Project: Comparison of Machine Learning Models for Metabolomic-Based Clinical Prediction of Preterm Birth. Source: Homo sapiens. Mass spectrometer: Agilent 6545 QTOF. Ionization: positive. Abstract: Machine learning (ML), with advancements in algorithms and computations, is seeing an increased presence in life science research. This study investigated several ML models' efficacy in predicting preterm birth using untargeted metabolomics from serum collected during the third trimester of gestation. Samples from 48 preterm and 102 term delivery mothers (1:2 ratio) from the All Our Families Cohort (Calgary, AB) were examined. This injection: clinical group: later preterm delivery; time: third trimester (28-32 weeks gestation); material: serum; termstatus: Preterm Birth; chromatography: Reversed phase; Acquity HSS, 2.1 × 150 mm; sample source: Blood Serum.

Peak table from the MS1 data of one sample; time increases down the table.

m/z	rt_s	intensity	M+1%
175.024	478	1.2e3	-
249.109	478	1.1e3	-
321.107	478	1.1e3	30
379.207	478	5.5e2	-
292.187	478	5.5e2	-
425.762	479	7.8e2	-
250.060	479	6.1e2	-
225.195	479	2.5e3	20
301.252	479	6.2e2	-
423.177	479	5.7e2	-
385.220	480	2.6e3	17
247.177	480	1.0e3	-
172.169	480	2.3e3	-
286.273	480	3.8e3	15
425.260	481	1.4e3	-
405.186	481	1.1e3	-
272.190	481	1.7e3	-
294.203	481	1.4e3	-
255.159	481	1.0e3	-
251.161	481	7.2e2	-
273.145	482	8.1e2	-
249.145	483	1.3e3	-
423.196	483	7.0e2	-
520.301	483	5.7e2	-
125.986	483	3.0e3	-
247.130	483	1.7e3	-
225.148	484	7.7e2	-
274.273	484	9.0e2	-
332.182	485	1.3e3	-
289.140	486	2.7e3	16
209.153	486	1.1e3	-
353.192	486	7.0e2	-
275.161	486	1.2e3	-
461.270	486	6.5e2	-
307.186	487	2.5e3	22
492.180	487	6.6e2	-
359.181	487	6.3e2	-
358.293	487	6.0e2	-
311.182	487	5.9e2	-
367.210	487	3.4e3	22
178.122	487	1.8e3	-
232.601	487	1.5e3	-
417.244	487	7.6e2	-
221.150	487	2.1e3	20
402.247	487	1.5e3	-
469.173	487	7.3e2	-
423.178	487	5.7e2	-
330.166	488	1.1e3	-
281.135	488	6.3e2	-
486.163	488	5.8e2	-
425.212	488	1.1e3	-
267.120	488	1.1e3	-
265.103	488	1.6e3	-
347.218	489	6.4e2	-
158.962	490	4.0e3	-
286.273	490	3.4e3	18
271.130	490	8.5e2	-
325.161	490	7.5e2	-
337.161	490	7.9e2	-
652.399	490	5.6e2	-
369.223	491	2.7e3	-
157.083	491	9.6e2	-
305.171	491	6.3e2	-
401.249	491	5.4e2	-
299.181	491	1.8e3	20
393.187	491	1.5e3	20
233.114	491	7.8e2	-
230.112	492	8.2e2	-
373.218	492	8.0e2	-
244.637	492	1.0e3	-
257.070	492	9.6e2	-
379.207	492	9.5e2	-
450.319	492	2.2e3	26
101.950	492	1.5e3	-
265.148	492	1.1e3	41
224.095	492	8.8e2	-
307.150	492	8.2e2	-
383.173	492	7.6e2	-
630.385	492	7.5e2	-
488.266	492	6.9e2	-
494.283	492	6.1e2	-
414.298	493	2.3e3	22
432.309	493	1.6e3	36
302.304	493	1.4e3	21
285.065	493	1.3e3	-
183.069	493	7.1e2	-
179.142	493	1.6e3	-
219.135	493	1.5e3	-
353.155	493	5.8e2	-
421.181	493	5.6e2	-
262.177	493	2.0e3	-
140.068	493	1.1e3	-
608.372	493	9.9e2	61
265.176	493	9.8e2	-
437.176	494	1.2e3	-
279.156	494	9.8e2	-
586.359	494	1.4e3	50
423.196	494	7.1e2	-
309.130	495	2.4e3	22
233.151	495	9.8e2	-
176.143	495	2.5e3	17
564.346	495	1.4e3	27
213.148	495	9.6e2	-
242.114	495	6.9e2	-
343.207	495	6.1e2	-
323.145	495	5.5e2	-
253.140	496	1.5e3	-
264.096	496	1.1e3	-
425.134	496	1.0e3	-
155.570	496	6.6e2	-
387.178	496	1.4e3	27
404.205	496	1.0e3	-
275.123	496	9.6e2	-
316.187	497	1.3e3	21
564.848	497	9.1e2	-
189.090	497	8.9e2	-
542.333	497	1.6e3	55
349.161	497	7.0e2	-
291.205	498	7.2e2	-
259.130	498	2.1e3	-
191.598	498	7.8e2	-
396.239	498	7.5e2	-
335.182	498	3.4e3	19
285.205	498	1.9e3	-
303.216	499	1.6e3	24
295.150	499	1.0e3	-
347.180	499	7.1e2	-
520.320	499	1.4e3	-
171.085	499	5.5e2	-
374.226	500	6.8e2	-
520.821	500	8.3e2	45
498.809	500	7.6e2	39
126.075	500	7.4e2	-
379.171	500	5.9e2	-
198.185	501	1.3e3	-
105.561	501	6.2e2	-
393.187	501	1.7e3	27
498.307	501	1.6e3	19
637.410	501	1.4e3	34
437.177	502	8.4e2	-
307.114	502	5.8e2	-
309.130	502	1.7e3	16
235.130	502	8.5e2	-
476.294	502	1.5e3	45
279.192	502	9.4e2	-
681.436	502	8.8e2	-
224.603	503	2.3e3	33
470.168	503	7.9e2	-
175.111	503	6.1e2	-
593.385	503	2.0e3	-
476.185	503	1.7e3	23
407.183	503	1.6e3	-
453.179	503	1.4e3	21
221.117	503	1.2e3	-
459.194	503	8.7e2	-
452.187	503	8.1e2	-
233.590	503	7.7e2	-
208.065	503	7.2e2	-
388.199	504	1.2e3	43
339.153	504	5.4e2	-
277.178	504	2.0e3	20
333.166	504	1.7e3	-
251.162	504	9.0e2	-
449.213	504	6.5e2	-
450.320	504	2.3e3	29
262.144	504	5.5e2	-
472.301	505	2.2e3	25
463.231	505	1.6e3	31
432.309	505	6.2e2	-
275.161	505	1.5e3	-
269.171	505	1.3e3	-
315.134	505	1.3e3	50
294.609	505	8.4e2	-
181.038	505	7.4e2	-
121.028	505	7.1e2	-
340.022	505	6.4e2	-
467.166	506	4.1e3	27
549.359	506	3.1e3	28
299.182	506	2.4e3	19
242.069	506	1.7e3	28
454.281	506	1.2e3	47
93.988	506	9.6e2	-
324.038	506	9.3e2	-
114.502	506	8.2e2	-
307.048	506	2.6e3	18
137.522	506	1.1e3	-
172.052	506	1.0e3	-
594.387	506	5.4e2	-
360.177	507	1.3e3	-
251.127	507	1.9e3	-
209.117	507	1.2e3	-
432.268	507	8.3e2	42
379.207	507	2.3e3	23
174.559	507	8.5e2	-
505.333	508	4.2e3	-
179.107	508	6.6e2	-
173.078	508	7.8e2	-
152.564	508	7.4e2	-
301.176	508	6.5e2	-
349.161	508	5.9e2	-
437.192	509	3.2e3	23
316.320	509	9.0e2	-
255.158	509	7.8e2	-
339.176	509	2.6e3	-
506.336	509	9.3e2	-
439.228	509	9.0e2	-
313.176	509	6.0e2	-
337.161	510	1.2e3	-
317.171	510	8.4e2	-
272.294	510	7.4e2	-
319.150	511	1.1e3	-
659.406	511	6.1e2	69
410.255	511	6.0e2	-
195.102	511	6.0e2	-
277.104	511	8.7e2	-
193.119	511	5.5e2	-
171.138	512	6.5e2	-
153.127	512	5.9e2	-
369.225	513	3.7e3	21
231.135	513	2.7e3	-
445.197	513	1.2e3	25
233.608	513	8.5e2	-
295.188	513	8.4e2	-
332.315	513	3.7e3	20
213.096	513	1.6e3	22
331.150	513	1.1e3	-
106.065	513	6.3e2	-
335.218	513	6.0e2	-
121.088	513	4.0e3	-
122.096	513	3.5e3	-
306.204	513	6.5e2	-
425.183	513	6.0e2	-
615.881	513	5.8e2	-
120.080	513	5.5e2	-
269.208	514	7.0e2	-
491.299	514	6.5e2	-
297.177	514	1.1e3	-
305.208	514	6.2e2	-
303.155	514	1.6e3	-
232.135	515	5.9e2	-
321.166	516	2.2e3	19
221.150	516	1.6e3	-
615.380	516	8.7e2	-
418.284	516	1.0e3	-
415.210	516	8.6e2	-
323.146	516	2.1e3	17
249.145	516	6.9e2	-
207.135	516	6.0e2	-
593.869	517	6.4e2	46
308.125	517	5.8e2	-
195.583	517	1.5e3	-
447.775	517	6.0e2	-
315.155	518	8.1e2	-
355.148	518	6.0e2	-
209.117	518	5.5e2	-
473.144	518	5.9e2	-
305.171	519	8.5e2	-
571.856	519	6.3e2	-
332.315	519	3.5e3	21
251.163	519	2.9e3	20
119.086	519	7.1e2	-
272.294	519	6.6e2	-
317.135	519	5.7e2	-
373.254	520	2.9e3	18
523.300	520	1.4e3	35
348.989	520	1.3e3	-
447.273	520	1.2e3	-
135.080	520	1.1e3	-
365.192	520	5.6e2	-
407.202	520	1.4e3	23
350.986	520	1.3e3	-
469.286	520	9.2e2	-
165.572	520	8.2e2	-
289.176	520	7.8e2	-
239.125	520	8.7e2	-
417.223	520	8.3e2	-
549.843	520	6.2e2	-
339.213	521	6.1e2	-
269.171	521	1.8e3	-
345.202	522	2.3e3	19
258.279	522	1.1e3	-
160.956	522	6.6e2	-
257.174	522	6.5e2	-
571.354	522	1.0e3	-
184.591	522	9.4e2	-
271.189	522	6.1e2	-
517.275	523	2.9e3	27
301.252	523	1.1e3	-
81.520	523	8.5e2	-
267.123	523	6.5e2	-
200.106	523	6.0e2	-
361.256	523	1.3e3	-
61.007	523	1.0e3	-
316.187	523	2.5e3	20
425.260	523	1.3e3	45
343.246	523	1.3e3	-
277.140	523	1.2e3	-
186.956	524	1.0e3	-
330.298	524	1.0e3	-
304.298	524	5.5e2	-
265.140	524	1.1e3	-
293.135	524	7.7e2	-
403.749	524	7.0e2	-
363.176	524	2.4e3	24
96.960	525	7.5e2	-
195.583	525	2.2e3	22
505.316	525	9.3e2	-
355.148	525	6.6e2	-
324.216	525	6.5e2	-
235.166	525	1.1e3	-
527.328	525	9.8e2	-
739.479	526	1.0e3	41
188.070	526	8.9e2	-
403.247	526	1.6e3	-
122.096	526	1.1e3	-
527.830	527	6.7e2	-
379.171	527	5.7e2	-
217.122	527	7.2e2	-
381.234	527	1.6e3	46
329.228	528	3.0e3	17
369.225	528	2.2e3	19
313.164	528	1.2e3	-
295.152	528	1.1e3	-
759.426	528	1.0e3	40
490.289	528	7.4e2	-
386.252	529	1.6e3	-
468.306	529	1.6e3	29
195.137	529	6.9e2	-
323.181	529	6.1e2	-
167.078	529	5.7e2	-
221.117	529	5.4e2	-
351.214	529	1.5e3	24
407.181	529	1.3e3	-
224.604	529	1.1e3	39
351.110	529	5.5e2	-
414.283	529	6.4e2	-
695.453	530	2.0e3	35
331.141	530	7.5e2	-
335.145	530	6.0e2	-
453.243	530	8.0e2	-
269.171	530	5.6e2	-
283.130	530	5.6e2	-
163.585	530	1.5e3	25
777.393	531	3.6e3	35
279.156	531	1.2e3	-
483.302	531	6.6e2	57
431.260	531	6.2e2	-
412.319	531	2.5e3	26
823.376	531	6.2e2	-
233.587	531	2.1e3	27
160.562	531	1.6e3	-
254.100	531	1.4e3	30
795.358	531	9.8e2	50
404.218	531	7.1e2	-
172.169	531	5.7e2	-
339.213	532	1.8e3	17
432.249	532	1.1e3	-
234.148	532	1.6e3	-
181.075	532	1.0e3	-
651.427	533	3.4e3	27
324.149	534	7.6e2	-
564.346	534	6.4e2	-
461.289	534	5.6e2	-
449.213	535	2.3e3	23
251.198	535	1.1e3	-
319.187	535	1.9e3	20
335.182	535	1.8e3	-
267.155	535	6.0e2	-
296.161	536	1.7e3	28
501.176	536	8.8e2	-
351.176	536	6.6e2	-
365.192	536	6.4e2	-
285.106	536	3.6e3	13
359.218	536	2.4e3	21
299.080	536	1.9e3	-
244.128	536	1.1e3	-
317.171	536	1.0e3	-
380.254	536	7.4e2	-
569.327	536	7.2e2	-
520.821	536	6.6e2	-
361.196	536	5.5e2	-
411.204	537	3.1e3	20
197.084	537	1.2e3	-
297.109	537	1.2e3	-
289.137	537	8.6e2	-
243.090	537	6.4e2	-
396.240	537	5.8e2	-
257.113	537	5.8e2	-
276.194	537	5.4e2	-
241.177	537	2.8e3	14
353.132	537	2.2e3	14
271.086	537	1.5e3	-
226.951	537	1.4e3	-
284.116	537	6.9e2	-
622.388	537	6.3e2	-
343.186	537	5.4e2	-
497.270	537	1.8e3	26
238.111	537	1.4e3	-
341.155	537	1.3e3	-
327.192	537	1.2e3	-
